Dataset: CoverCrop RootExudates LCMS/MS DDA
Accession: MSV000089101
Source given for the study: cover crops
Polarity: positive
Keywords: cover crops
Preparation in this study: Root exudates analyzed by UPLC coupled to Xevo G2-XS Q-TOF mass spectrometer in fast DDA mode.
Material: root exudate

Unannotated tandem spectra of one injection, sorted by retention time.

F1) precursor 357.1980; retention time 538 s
107.0821 <4>; 121.1018 <5>; 133.1028 <7>; 135.0810 <10>; 135.0915 <7>; 137.1025 <5>; 177.0976 <5>; 187.0756 <4>; 187.1458 <10>; 187.1537 <10>; 205.1599 <95>; 205.2037 <5>; 206.1589 <8>; 215.1408 <9>; 216.1531 <16>; 219.1352 <5>; 233.1556 <100>; 233.1674 <30>; 234.1609 <13>; 265.1778 <12>; 296.1680 <5>; 357.1980 <5>

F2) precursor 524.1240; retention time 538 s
81.0644 <14>; 158.9992 <14>; 196.1147 <14>; 277.0951 <12>; 307.1824 <11>; 317.2249 <17>; 319.2009 <12>; 323.1411 <15>; 329.1322 <64>; 329.1464 <100>; 371.1687 <20>; 397.1938 <14>; 414.2509 <11>; 421.1687 <12>; 439.0800 <14>; 440.2312 <29>; 443.8841 <19>; 447.3235 <12>; 483.1115 <13>; 483.2435 <16>; 500.7091 <29>; 515.5349 <13>

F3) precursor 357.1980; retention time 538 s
119.0865 <8>; 121.0360 <6>; 137.0968 <16>; 149.0979 <9>; 163.1154 <8>; 175.1536 <7>; 177.1674 <7>; 187.1414 <21>; 187.1527 <13>; 191.1461 <6>; 205.1535 <21>; 205.1641 <100>; 215.1502 <15>; 216.1483 <7>; 233.1539 <91>; 234.1506 <10>; 234.1632 <16>; 237.1384 <14>; 244.1458 <7>; 253.1052 <7>; 265.1813 <11>; 293.1785 <15>

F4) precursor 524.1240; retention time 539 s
125.1066 <25>; 177.1290 <22>; 263.1006 <14>; 328.2142 <15>; 329.1326 <100>; 329.1480 <49>; 330.1472 <24>; 337.0633 <21>; 356.1913 <14>; 357.1494 <25>; 423.0703 <14>; 431.2886 <19>; 436.2424 <15>; 439.2357 <42>; 440.2270 <18>; 440.2411 <29>; 457.2610 <15>; 483.1047 <50>; 483.2554 <18>; 484.1096 <42>; 489.3525 <18>; 519.3359 <15>

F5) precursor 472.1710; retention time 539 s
110.0347 <48>; 110.0406 <14>; 123.0422 <27>; 123.0497 <13>; 124.0424 <8>; 165.0974 <6>; 168.0421 <6>; 210.0879 <100>; 211.0861 <8>; 211.0971 <7>; 226.0945 <6>; 339.1372 <12>; 425.2084 <7>; 426.1969 <5>; 429.1985 <28>; 430.1999 <9>; 431.2396 <6>; 431.2715 <5>; 454.1857 <34>; 454.2140 <6>; 455.1888 <6>; 455.2145 <5>

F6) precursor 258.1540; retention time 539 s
119.0861 <41>; 141.0679 <59>; 141.0790 <68>; 143.0846 <74>; 147.0694 <45>; 161.1192 <50>; 167.1072 <49>; 170.1078 <41>; 176.1098 <38>; 181.0004 <87>; 188.1073 <76>; 198.1296 <44>; 201.1283 <40>; 202.1699 <43>; 212.1536 <100>; 231.2075 <41>; 240.1821 <56>; 241.1387 <55>; 243.1211 <68>; 243.1622 <40>; 244.0855 <69>; 244.1047 <46>

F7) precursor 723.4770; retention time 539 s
111.0579 <59>; 141.0917 <51>; 265.1243 <51>; 387.1751 <51>; 407.2163 <82>; 433.4339 <51>; 463.2500 <56>; 495.2654 <54>; 520.8342 <62>; 546.3499 <59>; 557.6779 <56>; 569.7966 <54>; 593.2275 <56>; 661.3132 <59>; 664.4946 <87>; 677.4610 <100>; 683.2696 <59>; 683.3613 <69>; 689.3220 <62>; 701.3793 <54>; 706.4315 <79>; 709.3151 <62>

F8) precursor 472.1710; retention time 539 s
73.0350 <5>; 110.0348 <34>; 123.0450 <32>; 136.0788 <4>; 151.0817 <4>; 208.0717 <3>; 210.0876 <100>; 211.0890 <6>; 225.0931 <7>; 226.1029 <6>; 237.1223 <5>; 279.1890 <4>; 293.1614 <5>; 339.1377 <5>; 339.1508 <4>; 429.1749 <5>; 429.1920 <22>; 431.1736 <3>; 431.2592 <5>; 454.1853 <37>; 455.1858 <25>; 455.3631 <4>

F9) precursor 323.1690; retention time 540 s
105.0761 <17>; 119.0859 <9>; 122.0954 <10>; 127.0600 <9>; 143.0880 <35>; 144.0898 <100>; 156.0637 <10>; 168.8717 <14>; 172.0744 <9>; 172.1194 <22>; 172.1355 <20>; 185.0850 <9>; 200.1169 <22>; 220.1142 <10>; 221.1053 <15>; 221.1349 <11>; 225.1223 <17>; 237.1184 <9>; 282.2387 <17>; 306.1609 <23>; 306.2458 <9>; 308.2373 <17>

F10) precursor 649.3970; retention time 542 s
89.0562 <38>; 171.0472 <56>; 187.1249 <38>; 273.1833 <48>; 283.8368 <44>; 286.1180 <38>; 295.1313 <50>; 338.0095 <65>; 350.2385 <50>; 357.2049 <38>; 383.2199 <46>; 388.9612 <40>; 407.2033 <52>; 417.1230 <69>; 449.2021 <42>; 465.2390 <63>; 509.4576 <100>; 509.8674 <40>; 526.8444 <38>; 602.6923 <58>; 613.8447 <48>; 618.2474 <38>

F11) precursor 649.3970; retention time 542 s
117.0477 <21>; 277.1015 <22>; 341.1795 <22>; 348.9101 <23>; 356.1638 <25>; 367.1524 <44>; 371.2076 <23>; 382.2305 <26>; 393.2280 <23>; 395.1723 <29>; 396.1645 <100>; 397.1801 <31>; 404.1222 <28>; 431.2565 <22>; 449.1837 <24>; 460.3368 <22>; 466.2850 <57>; 474.1768 <25>; 527.2618 <58>; 587.2283 <46>; 598.2683 <22>; 604.3923 <23>

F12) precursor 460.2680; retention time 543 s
135.1213 <10>; 169.0258 <8>; 197.1407 <9>; 203.1090 <12>; 210.9240 <43>; 217.1313 <8>; 223.1095 <16>; 251.1785 <10>; 261.1620 <8>; 266.9858 <8>; 279.1565 <12>; 279.1771 <12>; 280.1581 <8>; 333.2058 <8>; 347.1981 <10>; 360.1837 <27>; 371.9326 <9>; 379.1137 <100>; 400.6598 <9>; 404.2712 <11>; 442.2217 <14>; 460.2650 <12>
